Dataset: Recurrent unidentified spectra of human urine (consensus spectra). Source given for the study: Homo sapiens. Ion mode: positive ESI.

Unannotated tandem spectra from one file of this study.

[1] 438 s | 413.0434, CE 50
95.0493 : 44
101.9638 : 149
105.0336 : 270
118.0652 : 680
130.0653 : 43
150.9842 : 370
189.9951 : 47
208.0057 : 999
226.0163 : 62

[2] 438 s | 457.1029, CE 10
372.0559 : 80
397.0703 : 999
415.0806 : 245
416.0420 : 257

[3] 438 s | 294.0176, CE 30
89.9640 : 43
118.0654 : 242
119.0687 : 70
150.9844 : 184
208.0059 : 999
211.0477 : 48
225.0325 : 322
226.0164 : 248
228.0307 : 42
233.0012 : 43
251.0117 : 59

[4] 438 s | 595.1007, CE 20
328.0620 : 999
372.0539 : 119
416.0422 : 192

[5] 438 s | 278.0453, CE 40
56.9650 : 163
105.0339 : 57
180.0336 : 57
183.0333 : 42
192.0337 : 90
210.0442 : 999
228.0548 : 602
233.0603 : 42
254.0341 : 101

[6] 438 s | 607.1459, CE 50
105.0337 : 57
192.0334 : 803
210.0439 : 999
218.0124 : 61
228.0547 : 85
236.0232 : 414
254.0339 : 237

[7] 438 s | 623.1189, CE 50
101.9637 : 49
105.0337 : 209
118.0653 : 984
150.9843 : 115
208.0057 : 999
226.0165 : 55
268.0424 : 183
283.0128 : 42
325.0636 : 104
343.0743 : 60

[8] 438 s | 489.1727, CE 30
61.0399 : 999
105.0337 : 44
141.0188 : 43
175.0757 : 64
177.0551 : 135
195.0656 : 75
208.0431 : 113
235.0971 : 399

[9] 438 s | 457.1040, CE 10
372.0568 : 55
397.0713 : 999
415.0818 : 206
416.0430 : 204

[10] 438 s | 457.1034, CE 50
56.9649 : 48
105.0337 : 78
106.0653 : 48
118.0653 : 95
192.0333 : 737
210.0064 : 64
210.0439 : 999
211.0034 : 263
218.0126 : 40
228.0544 : 88
236.0231 : 293
254.0336 : 170

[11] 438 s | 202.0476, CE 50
55.9345 : 324
56.9422 : 74
56.9649 : 111
57.9349 : 275
61.0396 : 80
72.9373 : 376
79.0542 : 44
80.9452 : 149
84.9597 : 61
86.0965 : 102
89.9637 : 96
90.9479 : 399
95.0491 : 48
98.9557 : 62
108.9583 : 69
116.9664 : 999
132.9696 : 915
133.9533 : 64
150.9798 : 343
178.9874 : 72

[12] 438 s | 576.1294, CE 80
56.9649 : 999
162.0228 : 140
163.0068 : 52
165.0225 : 78
180.0334 : 164
181.0174 : 114
183.0331 : 43
192.0334 : 403
210.0440 : 542
228.0545 : 60

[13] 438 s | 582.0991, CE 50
105.0337 : 543
118.0653 : 442
201.9979 : 184
216.0135 : 305
234.0241 : 607
246.0240 : 126
260.0034 : 123
306.0240 : 141
319.0557 : 999

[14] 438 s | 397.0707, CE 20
192.0335 : 43
210.0441 : 121
218.0127 : 47
236.0234 : 522
254.0340 : 999
272.0446 : 55
327.1021 : 520
345.1127 : 116
353.0814 : 127
358.0603 : 63
371.0920 : 72
397.0712 : 593

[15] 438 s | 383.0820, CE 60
97.0078 : 59
105.0337 : 70
118.0653 : 56
195.0710 : 76
196.0550 : 825
200.0499 : 278
214.0654 : 50
295.1023 : 999

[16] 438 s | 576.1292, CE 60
56.9650 : 124
192.0333 : 350
210.0439 : 999
228.0545 : 208
236.0232 : 60
254.0338 : 105

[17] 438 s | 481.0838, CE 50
95.0492 : 42
105.0337 : 617
118.0653 : 999
201.9979 : 174
216.0135 : 284
234.0241 : 812
246.0241 : 84
260.0031 : 77
306.0240 : 118
319.0557 : 611

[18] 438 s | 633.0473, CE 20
202.0475 : 37
224.0294 : 14
453.9931 : 38
454.0928 : 27
454.9988 : 15
462.9964 : 27
471.0013 : 35
472.0000 : 352
490.0102 : 151
543.0196 : 91
543.5192 : 101
544.0189 : 49
589.0580 : 64
633.0478 : 999

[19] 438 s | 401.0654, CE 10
222.0091 : 6
225.1103 : 14
236.0231 : 6
240.0171 : 13
258.0273 : 6
331.0947 : 5
357.0749 : 14
401.0651 : 999

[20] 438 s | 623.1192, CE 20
325.0638 : 999
369.0538 : 104
400.0705 : 100
413.0436 : 409
418.0814 : 43

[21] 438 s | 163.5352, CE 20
94.0416 : 675
101.0171 : 890
105.0338 : 47
106.0372 : 116
120.0447 : 999
121.0480 : 65
126.0137 : 68
128.0280 : 46
142.0437 : 209
156.0594 : 74

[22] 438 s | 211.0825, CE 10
210.0753 : 36
211.0826 : 999
211.1064 : 8

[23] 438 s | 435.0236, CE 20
105.0337 : 36
273.9776 : 200
353.9924 : 56
354.9923 : 18
362.9981 : 107
363.9970 : 52
391.0356 : 436
435.0246 : 999

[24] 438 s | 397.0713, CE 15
218.0129 : 29
236.0236 : 194
254.0342 : 90
309.0916 : 19
327.1023 : 140
340.0500 : 16
353.0816 : 108
358.0605 : 9
371.0923 : 12
379.0612 : 9
397.0714 : 999

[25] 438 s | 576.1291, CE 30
192.0330 : 108
210.0435 : 177
218.0122 : 136
236.0228 : 953
254.0334 : 882
309.0909 : 64
327.1014 : 684
340.0492 : 43
345.1120 : 82
353.0807 : 202
358.0597 : 57
371.0913 : 57
397.0706 : 999
415.0811 : 264

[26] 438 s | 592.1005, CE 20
325.0629 : 999
328.0502 : 45
329.0528 : 45
340.0502 : 54
341.0539 : 81
369.0524 : 88
413.0418 : 359

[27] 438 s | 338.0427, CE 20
105.0338 : 107
210.0202 : 61
228.0308 : 370
253.0260 : 999

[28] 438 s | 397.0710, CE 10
180.0655 : 8
218.0133 : 6
236.0231 : 18
254.0337 : 12
327.1019 : 17
353.0810 : 28
371.0921 : 5
397.0709 : 999

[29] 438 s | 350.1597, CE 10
222.0191 : 5
310.0231 : 5
328.0338 : 6
350.1597 : 999

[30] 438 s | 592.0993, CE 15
325.0622 : 555
340.0493 : 44
341.0525 : 58
369.0515 : 128
412.0335 : 74
413.0410 : 999

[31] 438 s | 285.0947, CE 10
221.0787 : 9
285.0946 : 999

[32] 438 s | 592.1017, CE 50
101.9638 : 55
105.0336 : 188
118.0653 : 744
130.0652 : 44
150.9843 : 113
179.0030 : 49
208.0056 : 999
226.0162 : 73
268.0422 : 195
325.0635 : 108
343.0739 : 58

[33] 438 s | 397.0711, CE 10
180.0657 : 6
218.0131 : 6
236.0233 : 19
254.0340 : 9
327.1022 : 14
353.0814 : 27
397.0712 : 999

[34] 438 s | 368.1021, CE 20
163.0280 : 25
175.0790 : 17
189.0437 : 241
192.0656 : 45
207.0543 : 366
282.0454 : 27
296.0609 : 23
310.0403 : 53
323.0483 : 20
324.0720 : 20
325.0638 : 134
328.0498 : 31
343.0745 : 22
368.1021 : 999

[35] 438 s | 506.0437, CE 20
344.9955 : 182
363.0060 : 90
416.0444 : 125
426.0863 : 999
444.0969 : 76
506.0435 : 205

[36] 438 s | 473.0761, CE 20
250.0276 : 137
294.0176 : 54
297.1384 : 75
325.0637 : 999
369.0535 : 84
413.0433 : 286

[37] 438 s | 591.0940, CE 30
206.9976 : 131
219.0214 : 87
225.0080 : 47
263.0112 : 50
267.0339 : 70
282.0449 : 143
285.0445 : 59
294.0449 : 44
296.0605 : 265
310.0398 : 999
311.0237 : 75
311.1244 : 43
312.0555 : 58
323.0478 : 192
324.0548 : 219
325.0631 : 104
328.0504 : 867
340.0504 : 222
367.0377 : 57

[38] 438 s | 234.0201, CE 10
164.9985 : 72
204.0095 : 78
206.0241 : 47
211.0041 : 999
229.0147 : 93
234.0207 : 915

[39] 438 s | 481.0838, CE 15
260.0034 : 72
302.0253 : 65
403.0405 : 71
421.0511 : 999

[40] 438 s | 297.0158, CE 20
209.0114 : 51
210.0066 : 62
210.0202 : 166
211.0042 : 189
212.0017 : 105
228.0308 : 999
240.0323 : 74
253.0260 : 393
254.0101 : 47
265.0278 : 45
295.0379 : 106
